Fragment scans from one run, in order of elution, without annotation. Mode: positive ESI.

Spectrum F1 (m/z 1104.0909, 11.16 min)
70.0647  19
227.1041  20
228.1344  21
344.1796  26
927.4979  15
990.5377  24
991.0325  33
1093.6036  28
1094.1050  32
1104.0945  100

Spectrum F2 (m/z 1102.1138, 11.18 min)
344.1815  100
455.2647  23
583.3204  36
926.4896  41
927.4898  24
990.5333  34
991.0334  24
1093.1045  53
1093.6025  63
1094.1064  51

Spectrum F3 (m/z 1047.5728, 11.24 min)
86.0969  19
120.0819  11
183.1483  13
189.1235  15
211.1431  21
312.1933  12
344.1803  17
818.9496  13
1037.5789  15
1047.5737  100

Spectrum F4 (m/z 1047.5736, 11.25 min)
70.0644  11
86.0961  14
120.0807  15
183.1509  11
227.1008  15
312.1877  13
610.3514  11
990.5256  12
1033.7992  16
1047.5728  100

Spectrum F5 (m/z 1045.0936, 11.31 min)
70.0640  47
86.0962  45
211.1443  41
344.1825  94
472.2394  34
638.3469  46
926.4891  41
1036.0775  100
1036.5823  80
1037.0756  67

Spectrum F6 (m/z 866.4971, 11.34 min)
70.0638  23
86.0954  44
120.0813  19
200.1411  26
342.1843  30
376.2210  32
451.7385  19
473.2751  100
638.3541  22
770.4211  19

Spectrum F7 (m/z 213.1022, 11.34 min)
71.0679  9
99.0580  11
117.0560  10
128.0478  9
167.0594  11
169.0751  100
170.0841  40
171.0909  10
198.0788  22
213.1048  72

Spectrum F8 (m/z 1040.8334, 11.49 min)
84.0456  36
86.0960  100
129.1024  38
143.1167  26
157.1322  21
199.0699  21
217.0804  25
226.1557  21
672.3952  32
675.8650  22

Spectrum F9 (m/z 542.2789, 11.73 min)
70.0645  100
71.0681  10
128.0900  4
136.0768  21
137.0790  7
155.0831  6
184.1522  4
213.0860  13
274.9763  4
475.2221  6

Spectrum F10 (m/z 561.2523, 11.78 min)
55.0542  10
70.0647  19
98.9537  10
119.0857  10
135.0804  13
229.1521  13
243.0935  10
309.1263  12
339.0883  10
561.2509  100

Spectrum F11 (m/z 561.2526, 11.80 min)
118.0870  16
120.0820  23
212.8437  14
227.1020  16
273.1080  14
311.1537  17
430.1832  20
525.2579  16
547.2477  22
561.2539  100

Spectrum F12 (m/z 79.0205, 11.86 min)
46.9939  11
48.9731  5
60.9731  3
61.0095  17
62.0185  6
62.9897  7
63.9971  100
65.0015  3
79.0205  64

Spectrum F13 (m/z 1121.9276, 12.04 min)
60.0445  16
72.0739  18
120.0802  27
136.0732  15
186.0863  18
457.2485  17
865.4649  15
1096.9240  23
1097.2607  18
1121.9301  100

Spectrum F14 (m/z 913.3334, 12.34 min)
70.0651  2
86.0954  3
343.0847  13
369.0626  46
370.0685  4
468.1678  100
469.1702  31
470.1702  3
484.1357  2

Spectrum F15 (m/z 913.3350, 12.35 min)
343.0820  10
369.0631  48
370.0659  6
371.0639  2
468.1678  100
469.1698  27
470.1644  5

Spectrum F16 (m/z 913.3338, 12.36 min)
100.1135  2
343.0844  13
344.0850  3
369.0626  49
370.0679  8
468.1680  100
469.1711  31
470.1668  6

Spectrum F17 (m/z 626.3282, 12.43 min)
70.0641  95
116.0708  51
160.0495  24
183.1494  41
188.0460  95
211.1445  100
273.1334  31
301.1294  34
326.2099  20
398.1851  17

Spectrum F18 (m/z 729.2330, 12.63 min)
70.9803  34
193.0327  21
221.0252  23
223.0441  33
241.0526  20
269.0464  19
499.1420  100
500.1436  49
517.1575  33
518.1585  21

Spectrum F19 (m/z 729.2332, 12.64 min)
70.9799  38
193.0329  15
223.0441  44
243.0691  21
275.0670  22
499.1440  100
500.1418  32
517.1556  28
518.1558  17
518.1691  16

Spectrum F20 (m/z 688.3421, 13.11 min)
70.0639  28
86.0964  24
116.0718  34
183.1474  24
211.1452  26
222.0656  100
223.0695  33
229.1522  18
326.2053  42
363.1454  40

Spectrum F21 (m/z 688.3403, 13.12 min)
70.0641  50
116.0718  23
183.1487  22
211.1427  58
222.0660  100
223.0667  24
240.0771  21
335.1504  50
336.1505  24
363.1455  61

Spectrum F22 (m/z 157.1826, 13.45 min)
55.9345  9
56.9345  6
57.0689  11
66.0186  7
71.0843  12
72.0802  100
72.9365  11
72.9871  9
73.0839  10
116.9877  6

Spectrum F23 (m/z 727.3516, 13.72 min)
70.0641  25
102.0565  15
116.0727  15
211.1424  41
229.1059  20
233.0831  21
261.0758  100
326.2089  23
499.2108  18
684.1370  16

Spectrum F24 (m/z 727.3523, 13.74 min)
70.0663  17
183.1491  23
211.1444  55
261.0776  100
262.0804  17
289.0711  13
307.0867  12
326.2085  18
374.1584  42
402.1534  19

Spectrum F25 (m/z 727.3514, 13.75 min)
70.0645  30
183.1497  35
211.1449  27
233.0830  16
261.0756  100
262.0802  10
326.2092  12
374.1618  39
402.1509  14
403.1602  12

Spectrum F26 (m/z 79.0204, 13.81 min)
46.9948  41
48.9691  3
61.0108  7
62.0183  13
62.9878  7
63.9968  100
65.4786  8
69.4859  8
79.0206  43

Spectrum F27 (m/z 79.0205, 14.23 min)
46.9927  2
47.9668  2
61.0096  8
62.0174  12
63.9972  100
67.9919  2
76.4873  3
79.0205  49

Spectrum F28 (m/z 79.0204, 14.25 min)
46.9938  32
48.9733  26
56.9647  5
58.5045  6
62.0180  6
62.9898  12
63.9975  100
65.9921  7
76.9273  4
79.0206  10

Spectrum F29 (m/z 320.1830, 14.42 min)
70.0643  7
71.0848  6
84.0436  7
89.0755  7
135.0026  8
150.0185  7
181.1005  8
184.9844  6
187.1250  9
320.1867  100

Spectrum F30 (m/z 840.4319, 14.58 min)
70.0645  37
183.1494  12
211.1453  11
229.1542  90
261.0758  100
262.0782  16
374.1623  17
402.1532  28
439.2993  11
499.2079  11

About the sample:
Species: Pseudomonas aeruginosa
MS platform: timsTOF Pro
Run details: medium: LB medium; method: reversed-phase C18 LC-MS, ESI positive, timsTOF Pro; strain: isolate F1764; time: grown to OD600 about 2; extract: methanol; material: bacterial cell pellet
Data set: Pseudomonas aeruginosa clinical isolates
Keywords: Pseudomonas aeruginosa
